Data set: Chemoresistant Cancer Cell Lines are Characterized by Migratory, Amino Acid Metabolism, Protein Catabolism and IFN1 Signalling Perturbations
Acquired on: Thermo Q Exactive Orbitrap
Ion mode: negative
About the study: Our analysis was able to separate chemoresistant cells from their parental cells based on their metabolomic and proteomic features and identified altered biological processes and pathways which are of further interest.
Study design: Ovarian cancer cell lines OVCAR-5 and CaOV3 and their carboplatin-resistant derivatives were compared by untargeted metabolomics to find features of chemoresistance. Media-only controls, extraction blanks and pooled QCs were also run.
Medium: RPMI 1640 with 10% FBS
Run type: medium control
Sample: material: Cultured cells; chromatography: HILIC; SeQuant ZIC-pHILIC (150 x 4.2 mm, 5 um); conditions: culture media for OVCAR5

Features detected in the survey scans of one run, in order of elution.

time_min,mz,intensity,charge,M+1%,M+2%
6.88,201.1689,2.1e6,1,12,-
6.88,201.1646,1.7e6,-,-,-
6.88,191.8351,6.9e5,-,-,-
6.88,248.0794,6.1e5,-,-,-
6.88,228.8748,2.1e5,-,-,-
6.89,129.0555,1.1e6,-,-,-
6.89,192.6456,6.6e5,-,-,-
6.89,210.8630,5.0e5,-,-,-
6.89,488.5984,3.7e5,-,-,-
6.89,388.6956,3.2e5,-,-,-
6.89,307.7857,2.7e5,-,-,-
6.89,218.8283,2.4e5,-,-,-
6.91,114.9360,2.0e6,-,-,-
6.91,201.1851,1.6e6,-,-,-
6.91,89.9408,7.0e5,-,-,-
6.91,389.9781,5.0e5,-,-,-
6.91,302.7956,4.4e5,-,-,-
6.91,632.3690,2.8e5,-,-,-
6.92,387.9802,3.9e5,-,-,-
6.92,171.1389,3.2e5,-,-,-
6.92,96.9695,2.2e5,-,-,-
6.94,210.8821,2.1e6,-,-,-
6.94,189.8370,1.6e6,-,-,-
6.94,395.7145,1.4e6,-,-,-
6.94,258.8059,3.7e5,-,-,-
6.94,585.3595,3.2e5,-,-,-
6.94,305.7893,2.5e5,-,-,-
6.94,121.9308,2.3e5,-,-,-
6.94,281.2486,2.0e5,-,-,-
6.95,390.7469,4.3e5,-,-,-
6.95,442.9346,3.5e5,-,-,-
6.95,666.5096,2.7e5,-,-,-
6.95,664.5095,2.3e5,-,-,-
6.95,289.7956,2.2e5,-,-,-
6.95,227.8783,2.1e5,-,-,-
6.97,315.8093,9.0e5,-,-,-
6.97,490.6403,8.3e5,-,-,-
6.97,559.5645,8.0e5,-,-,-
6.97,470.6770,5.9e5,-,-,-
6.97,656.4886,5.3e5,-,-,-
6.97,352.0035,5.0e5,-,-,-
6.97,480.9082,3.8e5,-,-,-
6.97,234.8497,2.8e5,-,-,-
6.97,312.7924,2.7e5,-,-,-
6.97,234.7615,2.1e5,-,-,-
6.98,201.1124,1.6e6,-,-,-
6.98,201.1237,1.5e6,-,-,-
6.98,488.6433,1.4e6,-,-,-
6.98,486.6452,1.4e6,-,-,-
6.98,116.9341,1.0e6,-,-,-
6.98,650.4942,7.4e5,-,-,-
6.98,317.8077,5.4e5,-,-,-
6.98,383.7373,3.8e5,-,-,-
6.98,581.5703,2.8e5,-,-,-
6.98,187.8750,2.8e5,-,-,-
6.98,584.6052,2.7e5,-,-,-
6.98,385.7316,2.6e5,-,-,-
6.98,129.0919,2.6e5,-,-,-
7.00,297.8165,1.2e6,-,-,-
7.00,404.7421,7.3e5,-,-,-
7.00,741.4250,5.3e5,-,-,-
7.00,241.2173,4.1e5,-,-,-
7.00,316.8109,3.8e5,-,-,-
7.00,310.7947,3.6e5,-,-,-
7.00,668.5085,2.9e5,-,-,-
7.00,479.6284,2.5e5,-,-,-
7.00,274.8178,2.5e5,-,-,-
7.01,299.8147,1.6e6,-,-,-
7.01,290.0819,1.3e6,-,-,-
7.01,304.7939,5.3e5,-,-,-
7.01,579.5743,4.8e5,-,-,-
7.01,467.6602,3.4e5,-,-,-
7.01,477.6281,2.9e5,-,-,-
7.01,269.1029,2.4e5,-,-,-
7.01,408.7385,2.4e5,-,-,-
7.03,94.9804,1.4e6,-,-,-
7.03,199.1703,1.4e6,-,-,-
7.03,299.7960,9.0e5,-,-,-
7.03,481.6285,4.9e5,-,-,-
7.03,745.4211,3.8e5,-,-,-
7.03,567.8432,3.1e5,-,-,-
7.03,391.9751,3.0e5,-,-,-
7.03,92.0672,2.4e5,-,-,-
7.03,469.9453,2.4e5,-,-,-
7.03,133.0868,2.2e5,-,-,-
7.04,405.6588,1.9e6,-,-,-
7.04,293.1757,1.6e6,1,22,-
7.04,492.5938,1.4e6,-,-,-
7.04,652.4921,1.1e6,-,-,-
7.04,376.7294,1.1e6,-,-,-
7.04,654.4903,1.1e6,-,-,-
7.04,494.5915,1.1e6,-,-,-
7.04,381.2026,5.8e5,-,-,-
7.04,390.6993,5.7e5,-,-,-
7.04,303.7918,5.7e5,-,-,-
7.04,465.6621,5.4e5,-,-,-
7.04,551.2696,4.7e5,-,-,-
7.04,386.7491,4.5e5,-,-,-
7.04,493.6749,4.2e5,-,-,-
7.04,476.9121,4.1e5,-,-,-
7.04,554.5949,4.1e5,-,-,-
7.04,207.8653,3.8e5,-,-,-
7.04,308.7956,3.6e5,-,-,-
7.04,569.8410,2.2e5,-,-,-
7.06,198.8645,1.1e6,-,-,-
7.06,301.7940,1.0e6,-,-,-
7.06,294.7977,9.9e5,-,-,-
7.06,180.8716,7.9e5,-,-,-
7.06,292.0803,6.8e5,-,-,-
7.06,388.7477,5.4e5,-,-,-
7.06,406.7401,5.3e5,-,-,-
7.06,402.7442,5.1e5,-,-,-
7.06,278.7700,5.1e5,-,-,-
7.06,130.9310,5.0e5,-,-,-
7.06,495.6731,4.9e5,-,-,-
7.06,260.8037,4.8e5,-,-,-
7.06,488.5985,4.2e5,-,-,-
7.06,152.0714,4.0e5,-,-,-
7.06,393.7262,3.6e5,-,-,-
7.06,381.0122,3.4e5,-,-,-
7.06,187.8574,3.1e5,-,-,-
7.06,221.1545,2.8e5,-,-,-
7.06,289.7958,2.8e5,-,-,-
7.07,171.1023,1.2e6,-,-,-
7.07,390.7259,9.0e5,-,-,-
7.07,372.7333,9.0e5,-,-,-
7.07,301.8128,6.6e5,-,-,-
7.07,478.9105,5.2e5,-,-,-
7.07,653.4871,4.1e5,-,-,-
7.07,379.0139,3.6e5,-,-,-
7.07,221.0816,3.2e5,-,-,-
7.07,321.7835,3.0e5,-,-,-
7.07,403.3057,2.3e5,-,-,-
7.09,283.8007,2.2e6,-,-,-
7.09,399.6661,1.5e6,-,-,-
7.09,203.8688,1.4e6,-,-,-
7.09,484.6483,6.3e5,-,-,-
7.09,157.1231,6.1e5,-,-,-
7.09,212.8802,5.9e5,-,-,-
7.09,199.1339,5.8e5,-,-,-
7.09,775.4400,5.7e5,-,-,-
7.09,239.1398,4.0e5,-,-,-
7.09,458.6601,3.8e5,-,-,-
7.09,757.4333,3.7e5,-,-,-
7.09,378.7281,3.5e5,-,-,-
7.09,461.6659,3.4e5,-,-,-
7.09,312.7923,3.3e5,-,-,-
7.09,132.9292,3.2e5,-,-,-
7.09,321.7578,2.6e5,-,-,-
7.10,303.7647,1.9e6,-,-,-
7.10,201.1124,1.8e6,-,-,-
7.10,154.0872,1.2e6,-,-,-
7.10,490.5956,1.2e6,-,-,-
7.10,305.7626,1.1e6,-,-,-
7.10,584.3558,1.1e6,-,-,-
7.10,238.1081,1.0e6,-,-,-
7.10,549.2700,1.0e6,-,-,-
7.10,392.6974,9.9e5,-,-,-
7.10,385.2338,9.5e5,1,37,-
7.10,313.8115,7.2e5,-,-,-
7.10,575.5780,6.4e5,-,-,-
7.10,479.6584,5.8e5,-,-,-
7.10,388.7269,5.4e5,-,-,-
7.10,193.0503,4.3e5,-,-,-
7.10,235.1702,4.2e5,-,-,-
7.10,496.5887,4.1e5,-,-,-
7.10,318.8092,3.9e5,-,-,-
7.10,440.9360,3.7e5,-,-,-
7.10,401.2903,3.6e5,-,-,-
7.10,205.8216,3.0e5,-,-,-
7.10,200.1734,2.9e5,-,-,-
7.12,374.7316,1.7e6,-,-,-
7.12,287.7970,1.4e6,-,-,-
7.12,301.7670,1.2e6,-,-,-
7.12,454.6637,8.3e5,-,-,-
7.12,582.3396,7.4e5,-,-,-
7.12,392.7245,6.7e5,-,-,-
7.12,581.5264,6.6e5,-,-,-
7.12,143.1075,6.2e5,-,-,-
7.12,407.6562,5.7e5,-,-,-
7.12,200.1415,5.4e5,-,-,-
7.12,483.6273,5.0e5,-,-,-
7.12,296.7976,4.8e5,-,-,-
7.12,135.9707,4.5e5,-,-,-
7.12,149.1076,4.5e5,-,-,-
7.12,227.0925,4.3e5,-,-,-
7.12,396.6936,3.8e5,-,-,-
7.12,452.6655,3.8e5,-,-,-
7.12,473.3103,3.5e5,-,-,-
7.12,394.7211,3.3e5,-,-,-
7.12,552.5967,3.1e5,-,-,-
7.12,201.0762,3.0e5,-,-,-
7.12,740.4296,2.9e5,-,-,-
7.13,448.3065,2.0e6,1,27,-
7.13,242.9941,1.7e6,-,-,-
7.13,288.1562,1.7e6,-,-,-
7.13,181.9914,1.6e6,-,-,-
7.13,281.0595,1.4e6,2,41,-
7.13,394.6955,9.5e5,-,-,-
7.13,753.5119,8.4e5,1,34,-
7.13,391.2847,7.9e5,-,-,-
7.13,91.0219,7.9e5,-,-,-
7.13,219.8638,6.9e5,-,-,-
7.13,221.8620,6.8e5,-,-,-
7.13,333.0910,6.3e5,-,-,-
7.13,292.7992,5.9e5,-,-,-
7.13,254.1025,4.4e5,-,-,-
7.13,187.1338,3.9e5,-,-,-
7.15,110.0245,2.4e6,-,-,-
7.15,149.0605,2.1e6,-,-,-
7.15,237.1241,1.9e6,1,17,-
7.15,157.0867,1.8e6,-,-,-
7.15,367.7294,1.8e6,-,-,-
7.15,176.0713,1.6e6,-,-,-
7.15,226.0176,1.4e6,-,-,-
7.15,241.0720,1.4e6,-,-,-
7.15,527.3442,1.2e6,-,-,-
7.15,381.7439,1.1e6,-,-,-
7.15,142.0996,1.0e6,-,-,-
7.15,142.0506,1.0e6,-,-,-
7.15,823.3936,1.0e6,-,-,-
7.15,514.2842,9.4e5,-,-,-
7.15,287.1611,8.9e5,-,-,-
7.15,372.1551,7.4e5,-,-,-
7.15,468.6792,6.7e5,-,-,-
7.15,212.8615,5.5e5,-,-,-
7.16,131.0712,1.8e6,-,-,-
7.16,135.0449,1.7e6,-,-,-
7.16,205.8661,1.5e6,-,-,-
7.16,464.3013,1.4e6,-,-,-
7.16,213.0765,1.2e6,-,-,-
7.16,231.5888,1.2e6,-,-,-
7.16,115.0399,1.2e6,-,-,-
7.16,143.0711,1.1e6,-,-,-
7.16,416.9680,1.1e6,-,-,-
7.16,165.0554,1.0e6,-,-,-
7.16,315.1092,1.0e6,-,-,-
7.16,133.9915,9.0e5,-,-,-
7.16,567.5565,8.6e5,-,-,-
7.16,463.6639,7.6e5,-,-,-
7.16,185.0815,7.6e5,-,-,-
7.16,369.7273,6.9e5,-,-,-
7.16,173.1180,6.8e5,-,-,-
7.16,187.0973,6.6e5,-,-,-
7.16,272.1400,5.8e5,-,-,-
7.16,162.9026,5.0e5,-,-,-
7.16,450.9463,4.4e5,-,-,-
7.16,93.0344,3.9e5,-,-,-
7.16,187.0607,2.3e5,-,-,-
7.18,211.0580,2.4e6,-,-,-
7.18,241.1191,2.4e6,-,-,-
7.18,526.1854,2.0e6,-,-,-
7.18,206.0454,2.0e6,-,-,-
7.18,423.1217,1.9e6,-,-,-
7.18,328.1512,1.8e6,-,-,-
7.18,724.1303,1.8e6,-,-,-
7.18,222.0440,1.7e6,-,-,-
7.18,134.0610,1.6e6,-,-,-
7.18,631.2257,1.6e6,-,-,-
7.18,155.0348,1.6e6,-,-,-
7.18,414.9695,1.6e6,-,-,-
7.18,190.0506,1.4e6,-,-,-
7.18,188.0349,1.4e6,-,-,-
7.18,273.1324,1.4e6,-,-,-
7.18,409.2358,1.4e6,1,23,-
7.18,255.1133,1.2e6,-,-,-
7.18,238.0720,1.2e6,-,-,-
7.18,182.0128,1.2e6,-,-,-
7.18,193.0069,1.1e6,-,-,-
7.18,595.1363,1.1e6,-,-,-
7.18,144.0452,1.1e6,-,-,-
7.18,151.0399,9.9e5,-,-,-
7.18,88.2627,9.6e5,-,-,-
7.18,375.0297,9.4e5,-,-,-
7.18,242.0122,8.4e5,-,-,-
7.18,337.0861,8.2e5,-,-,-
7.18,173.0451,8.1e5,-,-,-
7.18,247.0277,6.5e5,-,-,-
7.18,199.0609,6.3e5,-,-,-
7.18,152.9851,6.3e5,-,-,-
7.18,454.0944,5.5e5,-,-,-
7.18,321.0908,5.3e5,-,-,-
7.18,407.2192,4.4e5,-,-,-
7.18,267.0896,3.9e5,-,-,-
7.18,213.0402,3.5e5,-,-,-
7.19,435.2505,1.8e6,-,-,-
7.19,363.7330,1.4e6,-,-,-
7.19,241.0829,1.4e6,-,-,-
7.19,298.1899,1.4e6,-,-,-
7.19,144.0663,1.2e6,-,-,-
7.19,281.8559,6.3e5,-,-,-
7.19,272.1244,5.0e5,-,-,-
7.19,374.7837,5.0e5,-,-,-
7.19,729.0864,4.8e5,-,-,-
7.19,263.8898,3.9e5,-,-,-
7.19,87.0449,3.4e5,-,-,-
7.22,280.7950,8.2e5,-,-,-
7.22,386.6982,6.5e5,-,-,-
7.22,226.8769,4.2e5,-,-,-
7.22,226.9993,2.2e5,-,-,-
7.28,98.9336,2.2e6,-,-,-
7.28,415.0211,4.2e5,-,-,-
7.28,175.0471,4.1e5,-,-,-
7.30,379.1416,2.2e5,-,-,-
7.30,171.1386,2.1e5,-,-,-
7.31,277.8364,1.9e5,-,-,-
7.33,178.8658,6.0e5,-,-,-
7.36,176.8675,7.1e5,-,-,-
7.36,205.8162,3.8e5,-,-,-
7.36,252.8148,2.5e5,-,-,-
7.36,205.1596,2.4e5,-,-,-
7.36,319.7853,2.1e5,-,-,-
7.36,280.0249,1.9e5,-,-,-
7.37,241.2170,2.2e5,-,-,-
7.39,205.8117,4.5e5,-,-,-
7.45,219.1065,5.2e5,-,-,-
7.47,250.8168,4.7e5,-,-,-
7.47,205.8055,3.9e5,-,-,-
7.47,203.8081,3.1e5,-,-,-
7.47,321.7837,3.0e5,-,-,-
7.47,294.8209,2.7e5,-,-,-
7.47,273.1243,2.5e5,-,-,-
7.47,207.8632,2.3e5,-,-,-
7.47,477.6280,2.1e5,-,-,-
7.47,168.8649,2.0e5,-,-,-
7.48,178.0177,2.2e6,-,-,-
7.48,205.7934,2.0e5,-,-,-
7.50,185.8751,2.9e5,-,-,-
7.50,230.1372,2.8e5,-,-,-
7.50,143.9186,2.7e5,-,-,-
7.50,294.7195,2.6e5,-,-,-
7.51,296.7975,2.8e5,-,-,-
7.51,369.0333,2.7e5,-,-,-
7.51,194.0470,2.1e5,-,-,-
7.53,98.9336,2.1e6,-,-,-
7.53,515.3270,1.5e6,-,-,-
7.53,138.0558,4.9e5,-,-,-
7.54,147.0661,4.7e5,-,-,-
7.54,186.9053,2.2e5,-,-,-
7.54,290.0127,2.0e5,-,-,-
7.56,177.0917,2.0e5,-,-,-
7.57,267.0902,5.2e5,-,-,-
7.57,133.0415,4.1e5,-,-,-
7.57,203.8596,2.2e5,-,-,-
7.57,471.8356,2.0e5,-,-,-
7.62,295.7683,1.4e6,-,-,-
7.62,205.8163,4.3e5,-,-,-
7.62,137.0354,3.8e5,-,-,-
7.63,296.7279,2.6e5,-,-,-
7.63,128.0351,2.4e5,-,-,-
7.65,389.6909,1.5e6,-,-,-
7.65,297.7661,9.5e5,-,-,-
7.65,294.7298,3.8e5,-,-,-
7.65,473.8337,2.7e5,-,-,-
7.65,85.0293,2.1e5,-,-,-
7.66,98.9336,2.0e6,-,-,-
7.66,193.0617,2.1e5,-,-,-
7.68,144.0299,4.5e5,-,-,-
7.68,371.2178,3.3e5,-,-,-
7.69,213.0117,3.0e5,-,-,-
7.69,176.0563,3.0e5,-,-,-
7.71,414.0259,2.7e5,-,-,-
7.72,267.9622,6.7e5,-,-,-
7.74,196.0725,4.8e5,-,-,-
7.74,205.8058,2.8e5,-,-,-
7.74,385.7214,2.1e5,-,-,-
7.75,247.9987,1.3e6,1,10,49
7.77,177.0225,1.4e6,-,-,-
7.77,265.9650,9.1e5,-,-,-
7.77,150.0557,8.3e5,-,-,-
7.77,204.0333,8.2e5,-,-,-
7.77,275.8036,2.6e5,-,-,-
7.77,357.1006,2.1e5,-,-,-
7.78,399.0618,4.5e5,-,-,-
7.78,205.7937,2.2e5,-,-,-
7.80,205.8580,3.1e5,-,-,-
7.80,311.9183,2.9e5,-,-,-
7.80,229.9878,2.3e5,-,-,-
7.80,203.8596,2.1e5,-,-,-
7.81,178.0467,3.8e5,-,-,-
7.81,309.9199,2.3e5,-,-,-
7.81,294.1793,2.3e5,-,-,-
7.83,255.0885,4.8e5,-,-,-
7.83,203.8187,3.4e5,-,-,-
7.83,388.6959,2.8e5,-,-,-
7.84,613.3880,2.1e6,1,39,-
7.84,111.0198,8.4e5,-,-,-
7.84,227.0671,6.7e5,-,-,-
7.86,675.3887,9.2e5,1,45,-
7.86,243.0802,4.0e5,-,-,-
7.86,307.7608,1.9e5,-,-,-
7.89,239.0942,3.4e5,-,-,-
7.91,586.3272,1.2e6,1,35,-
7.91,169.0980,3.7e5,-,-,-
7.91,615.3905,2.5e5,-,-,-
7.91,207.8638,2.0e5,-,-,-
7.91,121.9306,1.9e5,-,-,-
7.92,479.1959,1.9e6,-,-,-
7.92,294.8211,2.2e5,-,-,-
7.95,188.0924,2.0e5,-,-,-
